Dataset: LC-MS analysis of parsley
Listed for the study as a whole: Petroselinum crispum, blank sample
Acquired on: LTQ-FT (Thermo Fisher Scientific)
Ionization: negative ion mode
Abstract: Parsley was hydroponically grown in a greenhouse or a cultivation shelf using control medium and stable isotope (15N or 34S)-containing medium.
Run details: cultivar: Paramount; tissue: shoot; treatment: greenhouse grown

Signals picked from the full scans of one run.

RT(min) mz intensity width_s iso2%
48.96 809.2156 2.2e4 18 -
49.00 635.1462 4.6e4 11 -
49.00 1171.3750 2.9e4 16 -
49.00 1399.3420 2.0e4 11 -
49.00 507.2089 1.9e4 9 -
49.07 581.6238 2.4e4 27 -
49.07 813.1740 2.1e4 24 -
49.07 742.1475 2.1e4 13 -
49.07 1361.8174 2.0e4 43 -
49.07 613.9377 1.9e4 31 -
49.11 371.1716 7.2e4 20 -
49.11 1141.2697 5.9e4 18 20
49.11 635.1461 5.1e4 9 -
49.11 1305.4685 5.0e4 18 25
49.11 831.3294 4.8e4 13 -
49.11 581.6331 3.5e4 13 -
49.11 526.2381 3.4e4 13 -
49.11 650.0607 3.2e4 9 -
49.11 417.1772 3.0e4 18 -
49.11 415.1614 2.9e4 16 -
49.11 613.9473 2.6e4 9 -
49.11 736.7279 2.6e4 16 -
49.11 480.4805 2.4e4 9 -
49.11 1041.4762 1.7e4 11 -
49.14 480.4714 2.5e4 22 -
49.18 679.1331 7.0e4 26 -
49.18 1135.3527 5.1e4 16 18
49.18 1359.3746 2.0e4 38 -
49.22 1360.8150 8.1e4 36 -
49.22 679.3580 5.7e4 15 -
49.22 581.5843 3.9e4 16 -
49.22 650.0033 3.1e4 19 -
49.22 551.1992 2.9e4 24 -
49.22 505.1932 2.3e4 11 -
49.22 736.6671 2.3e4 24 -
49.22 1185.3536 2.0e4 13 -
49.22 1104.9895 1.9e4 15 -
49.26 1179.3421 3.1e4 15 -
49.26 499.1825 2.3e4 11 -
49.26 480.4466 1.9e4 27 -
49.26 135.8333 1.7e4 32 -
49.30 545.1882 4.5e4 13 -
49.30 526.2050 3.0e4 15 -
49.30 613.9103 3.0e4 54 -
49.30 650.0181 2.9e4 15 -
49.30 679.1170 2.7e4 30 -
49.30 638.1705 2.4e4 30 -
49.30 736.6820 2.0e4 13 -
49.30 679.1077 1.8e4 15 -
49.33 635.1460 3.7e4 10 -
49.36 690.6183 1.8e4 18 -
49.39 299.0566 4.4e4 39 -
49.47 565.1567 6.3e4 17 -
49.47 635.1466 3.5e4 24 -
49.47 581.6431 3.1e4 13 -
49.47 650.0696 2.7e4 12 -
49.47 443.1925 2.5e4 14 -
49.47 526.2402 2.1e4 10 -
49.47 633.1828 1.7e4 23 -
49.50 679.1335 7.3e4 27 -
49.50 1127.3829 4.5e4 15 22
49.50 581.5975 4.1e4 13 -
49.50 650.0189 3.8e4 15 -
49.50 447.2240 3.8e4 15 -
49.50 526.2086 3.7e4 23 -
49.50 1123.3514 3.5e4 17 -
49.50 871.3246 3.2e4 15 -
49.50 480.4527 2.8e4 30 -
49.50 690.6430 2.8e4 16 -
49.50 179.0717 2.7e4 23 -
49.50 993.2893 2.4e4 17 -
49.50 567.3392 2.2e4 13 -
49.50 1245.3145 2.1e4 13 -
49.50 442.0173 1.7e4 16 -
49.53 1125.3671 5.9e4 17 -
49.53 875.3566 4.8e4 12 -
49.53 493.2295 4.5e4 17 -
49.53 736.7087 3.2e4 26 -
49.53 690.6655 3.0e4 19 -
49.53 1108.2427 2.2e4 13 -
49.53 949.4656 2.1e4 12 -
49.53 855.2282 2.0e4 12 -
49.56 427.1250 8.3e4 17 -
49.56 873.3408 5.1e4 12 -
49.56 179.0711 3.4e4 17 -
49.56 445.2084 2.4e4 20 -
49.56 1327.4297 2.0e4 14 -
49.56 1346.3123 1.7e4 15 -
49.64 919.3456 3.3e4 14 -
49.67 1004.2264 6.1e4 20 -
49.67 575.1412 4.8e4 18 -
49.67 947.4493 3.2e4 11 -
49.67 1003.3302 1.8e4 16 -
49.71 593.1516 7.9e4 22 -
49.71 1171.3736 3.7e4 14 -
49.71 531.2089 3.5e4 16 -
49.71 565.3234 3.2e4 14 -
49.71 1329.8027 2.0e4 14 -
49.71 1199.4762 1.9e4 12 -
49.74 723.3838 7.2e4 12 -
